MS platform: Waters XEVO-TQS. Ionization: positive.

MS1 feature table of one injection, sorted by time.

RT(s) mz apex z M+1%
173 135.897 2.3e6 - -
174 138.617 3.6e6 - -
174 170.813 2.6e6 - -
174 60.816 2.6e6 - -
174 69.608 2.3e6 - -
174 145.322 2.2e6 - -
175 98.009 5.4e6 - -
175 156.897 4.1e6 - -
175 143.551 3.2e6 - -
175 91.494 2.9e6 - -
175 200.226 2.5e6 - -
175 85.105 2.3e6 - -
176 60.879 3.4e6 - -
176 70.051 2.9e6 - -
176 173.343 2.8e6 - -
176 102.120 2.7e6 - -
177 200.732 3.3e6 - -
178 143.867 3.7e6 - -
178 139.060 3.3e6 - -
178 157.846 3.1e6 - -
178 252.156 2.7e6 - -
178 279.102 2.6e6 - -
179 159.933 3.3e6 - -
179 109.964 3.0e6 - -
179 144.057 2.6e6 - -
180 90.166 6.9e6 - -
180 173.280 3.7e6 - -
180 138.364 3.5e6 - -
180 157.973 3.2e6 - -
180 139.376 3.1e6 - -
180 130.331 2.8e6 - -
180 91.114 2.8e6 - -
180 96.617 2.5e6 - -
180 148.611 2.5e6 - -
181 110.849 3.5e6 - -
181 143.930 3.3e6 - -
181 184.918 3.1e6 - -
181 70.241 3.0e6 - -
181 91.684 2.9e6 - -
181 278.659 2.9e6 - -
182 69.672 4.4e6 - -
182 186.626 3.9e6 - -
182 200.099 3.6e6 - -
182 102.184 3.4e6 - -
182 155.632 3.2e6 - -
182 278.722 3.1e6 - -
182 110.786 2.4e6 - -
182 185.171 2.3e6 - -
183 60.816 4.4e6 - -
183 137.352 3.2e6 - -
183 278.469 3.1e6 - -
183 102.120 3.0e6 - -
183 170.939 2.9e6 - -
183 167.208 2.5e6 - -
183 185.108 2.5e6 - -
183 226.855 2.4e6 - -
183 56.895 2.3e6 - -
185 167.081 4.8e6 - -
185 181.186 3.2e6 - -
185 209.777 2.3e6 - -
185 156.455 2.2e6 - -
186 69.608 2.9e6 - -
186 199.783 2.9e6 - -
187 69.798 3.6e6 - -
187 69.988 3.4e6 - -
187 159.427 2.4e6 - -
187 90.988 2.3e6 - -
188 101.931 3.1e6 - -
188 143.677 2.8e6 - -
189 199.593 2.8e6 - -
189 60.626 2.7e6 - -
189 186.373 2.4e6 - -
190 91.178 4.6e6 - -
190 199.656 3.8e6 - -
190 61.069 3.3e6 - -
190 155.316 2.8e6 - -
190 200.162 2.8e6 - -
191 237.102 7.3e6 - -
191 145.132 4.5e6 - -
191 201.048 3.4e6 - -
191 143.614 2.5e6 - -
191 216.545 2.4e6 - -
191 91.241 2.3e6 - -
192 154.367 4.5e6 - -
192 141.337 3.7e6 - -
192 157.909 3.2e6 - -
192 238.873 2.6e6 - -
192 101.614 2.3e6 - -
192 114.644 2.3e6 - -
193 115.024 3.7e6 - -
193 111.798 3.3e6 - -
193 140.325 2.9e6 - -
193 216.608 2.4e6 - -
194 166.955 3.6e6 - -
194 142.286 3.1e6 - -
194 139.250 2.7e6 - -
194 217.051 2.5e6 - -
194 251.966 2.5e6 - -
194 129.888 2.4e6 - -
194 84.599 2.3e6 - -
194 158.162 2.3e6 - -
195 111.229 4.5e6 - -
195 135.897 2.3e6 - -
197 90.798 3.5e6 - -
197 171.066 3.4e6 - -
197 69.988 3.3e6 - -
197 167.144 3.1e6 - -
197 278.722 2.7e6 - -
197 200.858 2.7e6 - -
197 200.226 2.7e6 - -
197 157.783 2.3e6 - -
198 115.214 3.0e6 - -
198 217.114 2.8e6 - -
198 157.214 2.6e6 - -
198 139.123 2.6e6 - -
198 138.491 2.4e6 - -
198 111.292 2.3e6 - -
199 114.834 4.1e6 - -
199 88.900 3.1e6 - -
199 111.102 2.9e6 - -
199 184.602 2.8e6 - -
199 170.686 2.5e6 - -
199 155.379 2.4e6 - -
200 91.114 4.5e6 - -
200 111.039 3.0e6 - -
200 209.271 2.7e6 - -
200 60.500 2.6e6 - -
200 115.150 2.5e6 - -
200 210.030 2.4e6 - -
201 170.939 4.0e6 - -
201 143.551 3.8e6 - -
201 171.129 3.5e6 - -
201 198.960 3.1e6 - -
201 157.150 3.0e6 - -
201 114.771 3.0e6 - -
201 278.596 2.5e6 - -
201 184.792 2.3e6 - -
202 101.867 3.9e6 - -
202 167.208 3.2e6 - -
202 188.271 2.9e6 - -
202 199.466 2.9e6 - -
202 199.403 2.8e6 - -
202 56.895 2.5e6 - -
202 212.750 2.4e6 - -
202 199.277 2.4e6 - -
202 250.512 2.3e6 - -
202 110.723 2.2e6 - -
203 187.891 5.8e6 - -
203 115.087 3.4e6 - -
203 198.834 3.1e6 - -
203 198.771 3.1e6 - -
203 170.876 3.0e6 - -
203 278.849 3.0e6 - -
203 199.213 2.4e6 - -
204 156.581 4.1e6 - -
204 188.144 4.0e6 - -
204 187.765 3.4e6 - -
204 250.954 3.4e6 - -
204 188.081 2.8e6 - -
204 188.334 2.8e6 - -
204 226.792 2.8e6 - -
204 278.975 2.4e6 - -
204 184.729 2.3e6 - -
205 143.171 4.8e6 - -
205 129.952 4.5e6 - -
205 144.184 3.0e6 - -
205 279.039 2.8e6 - -
205 114.644 2.5e6 - -
205 111.735 2.4e6 - -
206 213.066 3.8e6 - -
206 91.304 3.4e6 - -
206 213.129 3.3e6 - -
206 155.696 3.0e6 - -
206 188.207 2.9e6 - -
206 198.707 2.7e6 - -
206 198.581 2.5e6 - -
206 200.668 2.2e6 - -
207 199.024 4.6e6 - -
207 173.280 4.5e6 - -
207 198.897 3.7e6 - -
207 213.003 3.4e6 - -
207 91.367 3.4e6 - -
207 212.876 3.2e6 - -
207 143.235 3.2e6 - -
207 199.150 2.9e6 - -
207 208.322 2.8e6 - -
207 110.912 2.7e6 - -
207 190.991 2.7e6 - -
207 155.822 2.6e6 - -
207 101.741 2.6e6 - -
207 213.192 2.5e6 - -
209 89.533 7.9e6 - -
209 142.729 4.2e6 - -
209 166.638 3.6e6 - -
209 213.256 3.4e6 - -
209 199.530 3.2e6 - -
209 212.939 3.2e6 - -
209 212.623 3.0e6 - -
209 60.563 2.6e6 - -
209 143.994 2.6e6 - -
209 101.804 2.5e6 - -
209 171.129 2.5e6 - -
210 138.870 3.8e6 - -
210 199.087 3.3e6 - -
210 114.897 2.7e6 - -
210 199.340 2.5e6 - -
210 170.750 2.5e6 - -
210 143.298 2.3e6 - -
211 90.482 7.2e6 - -
211 110.849 4.1e6 - -
211 184.792 3.8e6 - -
211 91.051 3.3e6 - -
211 69.861 2.9e6 - -
211 217.051 2.9e6 - -
211 158.036 2.7e6 - -
211 139.123 2.7e6 - -
211 156.518 2.7e6 - -
211 144.057 2.4e6 - -
212 97.629 5.2e6 - -
212 228.879 3.7e6 - -
212 97.440 3.4e6 - -
212 200.036 3.0e6 - -
212 237.292 3.0e6 - -
212 278.722 2.4e6 - -
213 89.913 4.9e6 - -
213 155.885 3.6e6 - -
213 212.813 3.6e6 - -
213 170.813 3.2e6 - -
213 212.560 2.9e6 - -
213 156.455 2.9e6 - -
213 88.900 2.9e6 - -
213 157.846 2.6e6 - -
213 278.533 2.3e6 - -
214 142.792 3.1e6 - -
214 110.153 2.5e6 - -
214 184.412 2.4e6 - -
214 70.241 2.3e6 - -
215 236.280 4.0e6 - -
215 215.533 3.1e6 - -
215 212.750 2.7e6 - -
215 70.178 2.7e6 - -
215 181.060 2.7e6 - -
215 185.108 2.5e6 - -
215 200.921 2.4e6 - -
215 69.988 2.3e6 - -
216 214.837 1.7e7 - -
216 131.027 9.0e6 - -
216 143.045 4.0e6 - -
216 139.376 3.8e6 - -
216 69.798 3.1e6 - -
216 143.930 3.1e6 - -
216 69.925 2.9e6 - -
216 130.331 2.9e6 - -
216 111.102 2.8e6 - -
216 143.867 2.6e6 - -
216 215.975 2.6e6 - -
216 216.798 2.4e6 - -
216 84.789 2.3e6 - -
217 142.602 3.3e6 - -
217 70.114 3.1e6 - -
217 143.488 2.6e6 - -
217 91.494 2.5e6 - -
217 110.786 2.4e6 - -
217 98.325 2.3e6 - -
218 215.153 1.4e7 - -
218 214.647 1.3e7 - -
218 214.521 1.1e7 - -
218 215.343 9.0e6 - -
218 215.406 6.1e6 - -
218 138.617 3.8e6 - -
218 157.973 3.4e6 - -
218 70.051 2.9e6 - -
218 209.271 2.5e6 - -
218 216.102 2.3e6 - -
218 185.045 2.2e6 - -
219 214.963 1.7e7 - -
219 215.090 1.7e7 - -
219 214.900 1.6e7 - -
219 215.027 1.5e7 - -
219 214.774 1.5e7 - -
219 215.216 1.4e7 - -
219 214.710 1.4e7 - -
219 215.280 1.3e7 - -
219 214.584 1.1e7 - -
219 60.943 5.7e6 - -
219 156.012 2.7e6 - -
219 111.229 2.6e6 - -
219 217.177 2.5e6 - -
221 158.289 5.0e6 - -
221 215.469 4.8e6 - -
221 173.343 2.8e6 - -
221 254.686 2.7e6 - -
221 136.087 2.4e6 - -
221 250.638 2.3e6 - -
221 91.367 2.3e6 - -
222 214.457 3.8e6 - -
222 156.075 2.5e6 - -
223 90.798 5.5e6 - -
223 139.187 3.0e6 - -
223 278.975 2.9e6 - -
223 158.036 2.7e6 - -
223 69.672 2.6e6 - -
223 91.178 2.5e6 - -
224 114.961 3.4e6 - -
224 167.208 3.2e6 - -
224 180.744 2.9e6 - -
224 61.196 2.8e6 - -
224 158.226 2.7e6 - -
224 184.665 2.5e6 - -
224 111.988 2.4e6 - -
225 166.448 3.3e6 - -
225 111.166 3.3e6 - -
225 118.376 2.8e6 - -
225 171.319 2.7e6 - -
225 167.334 2.3e6 - -
226 199.656 3.1e6 - -
226 180.807 2.8e6 - -
226 90.925 2.4e6 - -
227 97.756 5.1e6 - -
227 90.861 3.6e6 - -
227 199.783 3.1e6 - -
227 198.960 2.6e6 - -
228 201.048 2.6e6 - -
228 114.834 2.5e6 - -
228 157.214 2.4e6 - -
228 184.729 2.4e6 - -
229 89.913 4.1e6 - -
229 69.735 3.9e6 - -
229 131.280 3.0e6 - -
229 199.213 2.9e6 - -
229 198.771 2.8e6 - -
229 252.093 2.5e6 - -
230 114.897 3.6e6 - -
230 278.469 2.7e6 - -
232 167.018 4.1e6 - -
232 102.057 3.5e6 - -
232 199.150 3.0e6 - -
232 199.340 2.8e6 - -
232 143.614 2.7e6 - -
232 167.271 2.5e6 - -
232 200.858 2.4e6 - -
232 91.494 2.4e6 - -
233 61.069 3.8e6 - -
233 198.834 3.2e6 - -
233 84.663 2.8e6 - -
234 143.804 3.3e6 - -
234 184.792 2.4e6 - -
234 111.608 2.3e6 - -
235 279.102 2.9e6 - -
236 89.470 8.5e6 - -
236 60.500 3.7e6 - -
236 200.795 2.7e6 - -
236 286.819 2.7e6 - -
236 187.195 2.6e6 - -
236 91.620 2.5e6 - -
236 184.918 2.5e6 - -
236 159.744 2.4e6 - -
236 279.228 2.4e6 - -
237 199.846 4.5e6 - -
237 81.879 3.6e6 - -
237 97.440 3.0e6 - -
237 138.427 2.8e6 - -
237 59.931 2.6e6 - -
237 239.000 2.5e6 - -
238 89.723 9.7e6 - -
238 208.891 7.3e6 - -
238 208.638 6.3e6 - -
238 200.226 3.4e6 - -
238 186.373 2.9e6 - -
238 286.629 2.8e6 - -
238 70.114 2.7e6 - -
238 142.476 2.3e6 - -
239 209.144 5.4e6 - -
239 157.214 3.9e6 - -
239 91.367 3.1e6 - -
239 60.816 2.8e6 - -
239 158.036 2.5e6 - -
240 137.352 4.7e6 - -
240 167.144 4.3e6 - -
240 138.617 3.4e6 - -
240 140.325 3.2e6 - -
240 278.722 2.6e6 - -
240 184.602 2.5e6 - -
240 173.343 2.3e6 - -
241 61.196 4.4e6 - -
241 199.530 2.8e6 - -
241 102.310 2.5e6 - -
241 143.867 2.5e6 - -
242 184.982 4.6e6 - -
242 60.690 3.9e6 - -
242 145.259 3.1e6 - -
242 90.988 3.0e6 - -
242 199.656 2.8e6 - -
242 144.184 2.7e6 - -
242 199.403 2.5e6 - -
244 139.060 5.9e6 - -
244 216.988 3.1e6 - -
244 279.039 3.1e6 - -
244 69.925 3.1e6 - -
244 199.024 3.0e6 - -
